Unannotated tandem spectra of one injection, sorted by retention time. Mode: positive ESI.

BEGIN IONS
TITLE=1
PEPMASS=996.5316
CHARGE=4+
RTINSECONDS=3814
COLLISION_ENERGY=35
911.1653 29
914.4767 43
975.8436 58
976.5668 48
1068.9957 32
1070.3855 100
1081.4247 26
1082.5952 27
1119.3582 23
1132.2144 32
1158.2991 28
1207.3820 28
1370.3624 30
1371.2393 28
END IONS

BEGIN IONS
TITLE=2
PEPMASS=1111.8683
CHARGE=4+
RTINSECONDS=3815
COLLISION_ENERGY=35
591.7967 6
639.6166 8
648.2823 14
648.9885 11
696.1550 8
704.8167 37
705.5531 21
859.5414 9
1013.0439 28
1364.3812 14
1408.6718 10
1409.5264 7
1518.6843 65
1519.4052 100
END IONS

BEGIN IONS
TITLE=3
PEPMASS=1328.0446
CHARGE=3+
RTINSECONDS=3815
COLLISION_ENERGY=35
1357.0869 46
1357.9004 53
1370.9988 49
1407.0308 39
1462.6339 32
1463.4950 98
1464.3684 23
1476.2407 21
1477.1752 38
1604.6544 100
1605.7179 87
1618.1427 35
1618.8268 35
1619.5768 28
END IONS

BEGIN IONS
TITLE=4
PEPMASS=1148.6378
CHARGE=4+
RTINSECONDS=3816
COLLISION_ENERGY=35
770.5288 17
826.9204 15
876.2631 24
877.1012 10
925.9166 29
961.5637 50
1334.4979 100
1335.2666 26
1370.0466 48
1370.9021 8
1419.3497 31
1420.2953 18
1468.9076 14
1469.7129 9
END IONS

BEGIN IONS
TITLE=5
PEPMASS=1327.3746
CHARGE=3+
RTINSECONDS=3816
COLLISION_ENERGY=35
1356.4944 62
1357.1665 56
1370.5671 51
1406.4733 43
1419.7697 29
1462.4479 70
1463.2184 87
1475.6382 39
1476.3285 40
1476.9414 62
1604.1512 100
1604.9026 58
1617.8168 57
1618.5638 61
END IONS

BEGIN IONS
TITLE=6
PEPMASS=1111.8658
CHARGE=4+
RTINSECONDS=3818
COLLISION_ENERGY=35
591.9272 8
648.4164 23
696.1427 9
704.8701 58
705.6128 20
859.4424 8
1013.0886 30
1363.8497 10
1364.8269 14
1408.5801 13
1518.6388 100
1519.3778 99
1520.0341 24
1575.5410 10
END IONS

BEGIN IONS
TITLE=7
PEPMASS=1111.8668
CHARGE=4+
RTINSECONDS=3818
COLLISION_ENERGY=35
592.0393 9
648.4222 19
696.2499 7
704.9137 31
859.6078 5
1012.5557 11
1013.2966 10
1363.7616 7
1408.7499 5
1413.4142 4
1518.6040 100
1519.3658 41
1575.2261 5
1632.2147 4
END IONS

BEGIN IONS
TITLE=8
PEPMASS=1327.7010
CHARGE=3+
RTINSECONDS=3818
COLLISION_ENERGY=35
1356.2920 29
1357.4033 62
1371.3630 35
1406.3348 39
1462.3907 37
1463.1576 55
1476.1888 32
1477.0341 37
1603.9177 41
1604.8207 100
1605.5232 26
1617.3896 26
1618.1345 62
1618.9397 40
END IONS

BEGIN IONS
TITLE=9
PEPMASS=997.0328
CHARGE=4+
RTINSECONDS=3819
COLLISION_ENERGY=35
774.3151 28
860.6570 34
910.1379 48
915.1008 60
976.5521 33
1068.3828 42
1069.4594 28
1070.6501 100
1071.7439 41
1082.3274 75
1132.4023 94
1203.5597 76
1204.4116 29
1216.8115 57
END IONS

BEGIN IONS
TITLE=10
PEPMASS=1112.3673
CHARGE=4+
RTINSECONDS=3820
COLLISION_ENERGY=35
582.6627 5
591.7173 6
648.5523 26
696.1783 5
704.9124 48
1012.5460 8
1013.1946 20
1364.2522 12
1364.9662 4
1408.7291 11
1413.6704 4
1486.4945 5
1518.3181 43
1519.0466 100
END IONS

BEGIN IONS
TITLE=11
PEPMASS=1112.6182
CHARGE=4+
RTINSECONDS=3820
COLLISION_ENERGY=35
592.0237 5
648.3163 16
695.9871 9
704.7538 25
705.5060 23
859.3827 5
1012.8789 15
1013.5120 9
1363.6593 5
1364.6932 16
1408.7582 8
1518.6489 58
1519.4618 100
1575.6371 5
END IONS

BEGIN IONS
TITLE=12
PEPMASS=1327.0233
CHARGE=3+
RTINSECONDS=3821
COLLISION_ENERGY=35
1356.7893 71
1357.6497 47
1370.5291 61
1371.3890 33
1405.9988 24
1407.3488 23
1420.1082 32
1462.5121 48
1463.4901 65
1476.4730 53
1604.5499 100
1605.2784 83
1618.2479 79
1619.2239 30
END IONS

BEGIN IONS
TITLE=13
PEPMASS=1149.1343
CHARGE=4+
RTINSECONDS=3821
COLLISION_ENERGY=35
770.5508 15
827.0452 19
876.4598 15
926.4895 19
961.3915 41
962.0748 39
1334.5469 22
1335.4164 100
1371.0358 36
1419.5494 12
1420.3495 33
1469.5934 19
1470.2853 13
1526.2128 12
END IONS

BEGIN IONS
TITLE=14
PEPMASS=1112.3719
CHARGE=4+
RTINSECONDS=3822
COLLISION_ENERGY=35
591.9628 6
639.3434 4
648.2823 15
691.4724 5
695.9517 4
696.8523 5
705.1389 33
1012.9835 24
1363.7893 11
1364.5751 7
1408.6974 10
1518.6007 100
1519.4672 43
1575.1177 6
END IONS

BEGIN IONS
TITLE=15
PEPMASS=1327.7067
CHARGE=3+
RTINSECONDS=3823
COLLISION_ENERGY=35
1356.4683 39
1357.3472 58
1371.0056 55
1406.3577 36
1407.3601 23
1419.8888 20
1462.5035 37
1463.2627 40
1464.0217 21
1476.6110 45
1603.9916 31
1605.0095 100
1618.0448 23
1618.7781 26
END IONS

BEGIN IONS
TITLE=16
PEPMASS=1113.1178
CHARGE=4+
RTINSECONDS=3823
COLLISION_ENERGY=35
639.7208 4
648.5999 11
696.6879 3
705.0518 24
705.8517 5
859.6138 5
1013.5087 11
1051.2965 3
1364.5521 4
1365.3842 7
1408.9438 3
1518.7753 6
1519.8669 100
1576.1188 5
END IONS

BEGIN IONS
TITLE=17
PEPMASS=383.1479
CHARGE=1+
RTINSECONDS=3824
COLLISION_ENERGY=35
161.0908 5
198.9832 2
224.1065 2
253.0408 5
272.3312 4
282.1581 2
291.2167 27
295.1149 3
323.0823 100
325.2355 5
336.8948 3
354.8722 6
364.4106 12
365.3616 34
END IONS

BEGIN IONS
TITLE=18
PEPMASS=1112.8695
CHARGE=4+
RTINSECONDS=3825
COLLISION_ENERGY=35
648.2592 10
696.0887 4
704.9088 27
705.5880 9
859.5441 8
1013.5437 12
1051.2389 3
1295.4507 4
1364.4763 7
1365.1552 4
1408.6769 6
1518.6942 26
1519.5922 100
1576.1979 5
END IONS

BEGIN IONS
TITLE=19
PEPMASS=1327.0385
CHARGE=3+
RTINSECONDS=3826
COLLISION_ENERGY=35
1357.1180 54
1357.9104 75
1371.4133 35
1407.0046 47
1462.6749 26
1463.5137 79
1464.3868 74
1476.5425 23
1477.8729 35
1604.1791 26
1604.9137 60
1605.6293 100
1606.4989 28
1619.1434 58
END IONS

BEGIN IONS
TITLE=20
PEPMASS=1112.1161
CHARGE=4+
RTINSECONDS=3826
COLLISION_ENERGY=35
592.1548 5
648.2859 5
648.9395 3
695.9514 3
704.7021 12
705.4690 11
859.6708 4
999.9419 2
1012.6904 18
1363.7415 11
1408.9530 4
1518.4578 100
1519.3165 10
1575.4843 4
END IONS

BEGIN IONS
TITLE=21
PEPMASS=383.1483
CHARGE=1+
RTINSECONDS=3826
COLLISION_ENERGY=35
161.0367 7
209.1138 2
221.0907 3
233.0819 2
282.3397 5
291.1402 21
295.1932 4
323.2546 100
325.2943 4
336.7342 4
338.2177 4
347.1097 2
364.2612 20
365.3803 32
END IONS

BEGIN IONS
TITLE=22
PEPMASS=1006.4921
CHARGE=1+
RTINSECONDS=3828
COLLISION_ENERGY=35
310.0578 10
770.3359 3
802.3062 2
808.5095 3
826.2444 8
837.3284 2
859.1223 2
913.3129 2
942.4624 2
947.9087 3
968.2806 2
970.5488 4
976.4526 4
988.2776 100
END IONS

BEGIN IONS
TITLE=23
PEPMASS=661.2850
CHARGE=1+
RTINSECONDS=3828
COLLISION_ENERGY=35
269.2147 13
271.1727 20
323.1328 50
345.1452 8
363.1416 13
391.1174 10
405.2084 21
514.2318 21
526.3333 8
585.2709 18
611.3065 21
628.5943 7
629.2090 100
643.2053 71
END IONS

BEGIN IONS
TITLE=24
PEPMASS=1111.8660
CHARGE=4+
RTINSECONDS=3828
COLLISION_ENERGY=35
583.1681 5
648.4584 21
696.5604 6
705.0734 51
859.5688 6
1013.3517 25
1050.8889 7
1364.3939 10
1365.3868 8
1408.7267 7
1409.7877 4
1519.1075 100
1519.9203 53
1575.8810 6
END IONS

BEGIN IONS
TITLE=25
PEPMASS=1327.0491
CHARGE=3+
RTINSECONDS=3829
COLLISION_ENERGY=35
1357.1864 29
1357.8568 67
1370.9189 30
1371.7333 27
1407.3119 39
1462.8517 34
1463.6536 61
1464.3947 45
1477.0647 26
1604.5189 55
1605.2681 100
1606.0966 60
1618.6226 34
1619.4174 27
END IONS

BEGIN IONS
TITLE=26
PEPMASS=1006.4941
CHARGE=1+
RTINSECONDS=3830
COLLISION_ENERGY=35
310.0808 8
483.3511 1
826.2078 2
859.3781 1
877.1056 2
913.2081 2
952.1960 2
961.2681 2
968.0485 3
970.5562 6
976.5106 1
988.2734 100
989.1696 2
990.4742 2
END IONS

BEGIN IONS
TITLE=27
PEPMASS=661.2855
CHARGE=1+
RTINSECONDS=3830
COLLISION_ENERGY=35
257.1268 8
269.2230 10
271.1799 24
323.2791 46
338.1674 9
359.1526 8
363.2694 9
405.3548 14
514.2198 26
526.2068 12
585.3050 17
611.3693 17
629.2048 100
643.2078 69
END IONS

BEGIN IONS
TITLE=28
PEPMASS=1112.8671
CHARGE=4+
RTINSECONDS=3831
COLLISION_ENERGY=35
591.7412 7
639.5109 10
648.2848 17
696.0537 12
704.9197 35
1012.8447 11
1013.5916 31
1050.8281 14
1364.4193 10
1409.5765 7
1518.6603 30
1519.3059 100
1519.9393 88
1576.0570 11
END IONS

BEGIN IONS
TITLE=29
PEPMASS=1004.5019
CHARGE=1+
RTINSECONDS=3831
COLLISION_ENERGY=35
307.7436 10
569.3289 3
695.3876 7
713.1985 3
718.4019 2
806.4285 5
823.9581 8
842.4484 21
857.1713 6
901.7634 2
968.4530 11
976.0664 6
986.1564 100
986.8560 3
END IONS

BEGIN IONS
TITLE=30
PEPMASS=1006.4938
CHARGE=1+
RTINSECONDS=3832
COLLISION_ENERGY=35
310.1146 8
361.3003 1
697.2618 1
808.2606 1
822.6423 3
825.7964 3
826.4913 2
859.1169 5
916.0380 3
947.5267 3
951.8333 2
967.6136 1
970.1990 10
988.2195 100
END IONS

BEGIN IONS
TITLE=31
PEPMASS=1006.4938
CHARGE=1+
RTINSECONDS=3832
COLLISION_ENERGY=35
310.1973 6
311.2471 2
518.5694 5
519.2448 4
594.1777 2
608.4231 2
759.0511 2
827.1094 5
860.2765 1
873.6615 2
930.5690 2
958.8320 2
989.2852 100
991.4011 4
END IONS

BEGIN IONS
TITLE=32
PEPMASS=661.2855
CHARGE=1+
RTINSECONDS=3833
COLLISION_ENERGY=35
241.1897 7
257.1108 16
269.1418 9
271.2066 19
323.2524 48
363.0681 11
391.1118 9
405.1558 22
514.1602 20
526.2090 19
585.4382 19
611.2697 25
629.1948 100
643.2912 77
END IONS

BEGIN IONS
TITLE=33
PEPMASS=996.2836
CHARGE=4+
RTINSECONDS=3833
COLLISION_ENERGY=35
859.9115 49
910.3455 79
914.2347 32
930.1610 29
938.3918 33
976.1907 93
986.9043 36
1068.4827 39
1081.1968 100
1082.1771 33
1118.9855 46
1157.8193 61
1241.3496 31
1370.8995 51
END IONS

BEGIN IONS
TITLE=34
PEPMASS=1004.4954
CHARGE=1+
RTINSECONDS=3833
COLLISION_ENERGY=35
308.0603 7
675.2939 1
676.1412 1
695.2792 2
713.1685 6
779.4740 2
791.4177 1
842.4684 19
857.4049 5
875.3052 2
960.4146 3
968.3123 18
985.7574 12
986.3752 100
END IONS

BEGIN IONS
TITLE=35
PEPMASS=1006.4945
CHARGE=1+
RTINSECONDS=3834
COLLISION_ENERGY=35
310.2097 4
311.2341 2
501.1343 2
519.2073 6
757.3997 2
809.3235 2
813.7798 1
827.3589 4
843.1842 1
879.7245 4
886.1255 2
914.3784 2
971.3909 5
989.3135 100
END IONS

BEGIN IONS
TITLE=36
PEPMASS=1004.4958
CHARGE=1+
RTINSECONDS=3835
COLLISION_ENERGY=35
308.0895 5
506.3379 2
595.1085 2
610.1117 4
695.2817 8
713.2634 6
824.3223 6
842.2979 25
857.1976 5
906.5431 2
911.2373 3
968.1948 7
973.7400 4
986.2655 100
END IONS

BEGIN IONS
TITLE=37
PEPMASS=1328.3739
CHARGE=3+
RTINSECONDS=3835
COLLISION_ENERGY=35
1357.3538 100
1358.3308 51
1370.5652 21
1371.4100 32
1407.3254 66
1463.5172 95
1464.4467 52
1477.1818 21
1477.8998 38
1604.6736 76
1605.2860 64
1606.0459 77
1618.0355 22
1619.1278 67
END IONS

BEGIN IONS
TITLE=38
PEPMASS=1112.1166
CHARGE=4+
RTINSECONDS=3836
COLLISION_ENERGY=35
639.4633 14
648.4580 5
704.9228 77
753.6095 6
1012.7089 27
1050.3678 11
1147.5801 6
1363.5742 13
1408.7460 9
1409.4791 6
1413.6593 9
1518.2393 96
1518.9017 100
1574.9133 18
END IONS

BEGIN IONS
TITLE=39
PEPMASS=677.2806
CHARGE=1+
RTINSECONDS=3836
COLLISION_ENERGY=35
269.1757 15
271.0085 4
323.1939 15
339.2175 4
403.0573 24
511.1113 4
530.3317 8
583.0253 4
609.2305 6
627.1251 22
633.3065 10
641.3458 13
645.2711 20
659.1827 100
END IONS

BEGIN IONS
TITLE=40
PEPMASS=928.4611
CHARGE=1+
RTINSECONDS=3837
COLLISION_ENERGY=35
643.2894 9
659.4801 2
676.9321 2
677.5366 10
731.4006 3
748.4101 8
766.3542 100
790.3458 4
808.3698 2
856.4210 1
874.5020 5
892.3416 5
910.4671 3
END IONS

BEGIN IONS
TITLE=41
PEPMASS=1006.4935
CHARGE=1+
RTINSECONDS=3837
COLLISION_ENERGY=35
309.9889 3
311.0941 4
519.2272 10
551.9796 2
661.1870 3
696.0297 2
777.3578 2
840.3112 2
845.3430 3
879.1655 4
969.3298 2
971.2939 14
988.6980 11
989.3651 100
END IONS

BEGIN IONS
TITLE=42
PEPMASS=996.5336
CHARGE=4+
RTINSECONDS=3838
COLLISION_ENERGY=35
779.2372 15
852.0093 18
860.5345 18
905.9316 20
914.6206 22
938.3588 23
975.8521 100
977.5005 15
1008.4835 17
1070.5231 19
1081.4712 15
1131.8126 45
1216.3612 29
1239.4890 17
END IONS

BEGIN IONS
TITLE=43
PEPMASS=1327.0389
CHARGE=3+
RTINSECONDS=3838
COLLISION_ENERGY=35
1357.5255 94
1358.4280 28
1370.8341 38
1371.5601 23
1406.9984 47
1462.5282 31
1463.4276 100
1464.4174 36
1476.5424 29
1477.3696 29
1604.7264 96
1605.5702 86
1618.3712 55
1619.1456 31
END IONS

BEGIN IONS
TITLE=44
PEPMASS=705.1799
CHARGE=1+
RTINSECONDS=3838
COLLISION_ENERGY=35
305.0784 24
337.1043 21
347.4225 19
428.4821 21
450.5076 30
543.3359 26
572.9914 18
590.8566 39
647.8130 22
661.0500 43
669.1492 27
672.5053 18
686.1118 33
687.2580 100
END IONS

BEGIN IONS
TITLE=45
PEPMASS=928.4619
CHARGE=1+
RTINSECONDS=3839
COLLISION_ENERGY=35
643.3849 6
659.4274 1
677.3644 11
731.4003 1
748.3048 8
764.5483 1
766.2856 100
790.4294 3
808.3635 2
856.4550 2
874.3727 5
892.4357 5
910.4285 1
END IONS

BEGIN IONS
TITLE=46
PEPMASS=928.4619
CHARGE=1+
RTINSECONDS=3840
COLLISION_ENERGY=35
643.5143 2
644.3611 6
677.4591 5
678.4991 10
748.4990 2
749.3109 8
765.7081 3
766.5504 22
767.3262 100
791.3096 4
857.4151 2
875.3238 5
893.4315 6
911.4301 2
END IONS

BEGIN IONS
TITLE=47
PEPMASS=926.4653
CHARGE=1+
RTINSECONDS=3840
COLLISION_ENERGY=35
643.2921 7
675.4094 11
729.4355 1
746.3395 9
764.3112 100
788.5130 3
806.2502 3
854.3840 2
872.4908 4
890.2983 6
908.3570 2
END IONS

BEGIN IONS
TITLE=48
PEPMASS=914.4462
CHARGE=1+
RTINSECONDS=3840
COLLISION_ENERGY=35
611.1872 1
629.3969 7
663.3696 8
734.3881 8
752.2737 100
776.4096 2
794.4933 3
842.4119 1
860.3614 5
878.3923 5
896.3168 2
END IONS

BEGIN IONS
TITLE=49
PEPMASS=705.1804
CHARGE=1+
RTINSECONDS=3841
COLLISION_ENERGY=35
488.9182 32
489.9050 43
494.5630 63
534.7484 69
591.8687 58
618.8909 44
630.0339 46
640.2512 62
648.6727 53
668.1138 36
669.2402 63
672.0397 36
686.5700 100
687.5762 88
END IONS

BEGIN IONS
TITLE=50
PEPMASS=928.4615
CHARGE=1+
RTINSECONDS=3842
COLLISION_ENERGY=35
625.3553 1
643.4061 7
677.3571 11
731.4274 1
748.3184 8
766.2699 100
790.3806 3
808.2872 2
856.3584 2
874.4380 5
892.3549 6
910.3264 2
END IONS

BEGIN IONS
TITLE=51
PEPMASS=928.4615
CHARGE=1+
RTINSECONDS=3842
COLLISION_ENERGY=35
643.4275 1
644.3498 7
677.5231 5
678.3990 11
732.5285 2
749.3357 9
766.4164 24
767.3438 100
791.4241 5
809.3925 2
857.3990 2
875.3699 6
893.4447 7
911.2924 2
END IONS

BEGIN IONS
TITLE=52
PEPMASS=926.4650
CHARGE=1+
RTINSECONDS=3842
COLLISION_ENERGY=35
625.4763 1
643.3637 7
657.4219 1
675.3777 12
729.4229 1
746.3410 8
764.3110 100
788.3392 4
806.3875 2
854.3869 2
872.4190 4
890.3245 4
908.3078 2
END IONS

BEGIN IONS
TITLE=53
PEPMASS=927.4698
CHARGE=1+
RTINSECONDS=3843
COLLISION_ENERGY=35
643.3383 2
644.4396 8
675.3209 3
676.4037 12
746.6281 4
747.4228 6
764.6082 31
765.3890 100
789.4330 4
807.3887 2
855.4319 2
873.3235 6
891.4010 6
909.3440 2
END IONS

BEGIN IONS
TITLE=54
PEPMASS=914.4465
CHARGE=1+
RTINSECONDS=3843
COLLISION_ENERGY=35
611.4440 1
629.3307 4
645.3126 1
663.2936 9
734.3402 9
750.3168 2
752.2815 100
755.4329 1
776.4324 2
794.3646 2
842.3823 2
860.4183 4
878.3919 7
896.4240 1
END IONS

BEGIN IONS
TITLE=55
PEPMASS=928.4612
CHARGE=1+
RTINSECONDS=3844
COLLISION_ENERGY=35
644.3738 8
677.4006 5
678.4680 15
748.4902 3
749.4157 11
765.7419 3
766.7925 66
767.4433 100
791.4761 5
809.3923 3
857.4155 3
875.4318 7
893.3558 10
911.2490 3
END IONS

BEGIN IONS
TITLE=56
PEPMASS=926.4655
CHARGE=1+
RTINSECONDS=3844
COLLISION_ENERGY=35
625.4374 1
643.3887 7
657.2990 1
675.3283 12
729.5070 1
746.3760 8
764.3354 100
788.4589 4
806.3665 2
854.4594 2
872.3924 5
890.3773 5
908.3518 2
END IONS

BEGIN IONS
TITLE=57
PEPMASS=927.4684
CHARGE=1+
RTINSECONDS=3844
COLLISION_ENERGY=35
643.4236 2
644.4282 5
675.4774 4
676.4171 11
746.5501 2
747.3804 8
763.6836 2
764.5595 21
765.3373 100
789.4198 4
855.4644 2
873.3919 6
891.4020 8
909.3626 3
END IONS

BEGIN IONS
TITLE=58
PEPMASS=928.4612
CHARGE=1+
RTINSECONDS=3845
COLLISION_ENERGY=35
644.4515 4
645.4285 6
678.3512 5
679.4711 10
749.5875 3
750.3217 7
766.3983 14
767.4490 38
768.4326 100
792.6052 4
810.3948 3
876.3314 8
894.4650 8
912.4188 3
END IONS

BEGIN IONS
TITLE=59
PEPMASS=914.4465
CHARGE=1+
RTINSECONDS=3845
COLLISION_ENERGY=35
611.2263 2
629.3310 5
663.2523 8
717.3046 2
734.3283 8
752.3006 100
776.5128 2
794.3978 3
842.3943 1
860.4791 5
878.4260 5
896.3021 3
END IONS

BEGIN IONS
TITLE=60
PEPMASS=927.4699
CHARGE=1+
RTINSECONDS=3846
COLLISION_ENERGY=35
643.4547 2
644.4233 6
675.5248 3
676.4010 11
747.3560 8
764.3361 16
765.3185 100
789.3488 4
807.4713 2
855.4154 2
872.9705 2
873.5745 5
891.4687 8
909.3034 3
END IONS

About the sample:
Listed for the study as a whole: Petroselinum crispum, blank sample
Acquired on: LTQ-FT (Thermo Fisher Scientific)
Run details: cultivar: Paramount; organism: Petroselinum crispum; treatment: greenhouse grown, 34S labeled; tissue: shoot
Data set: LC-MS analysis of parsley
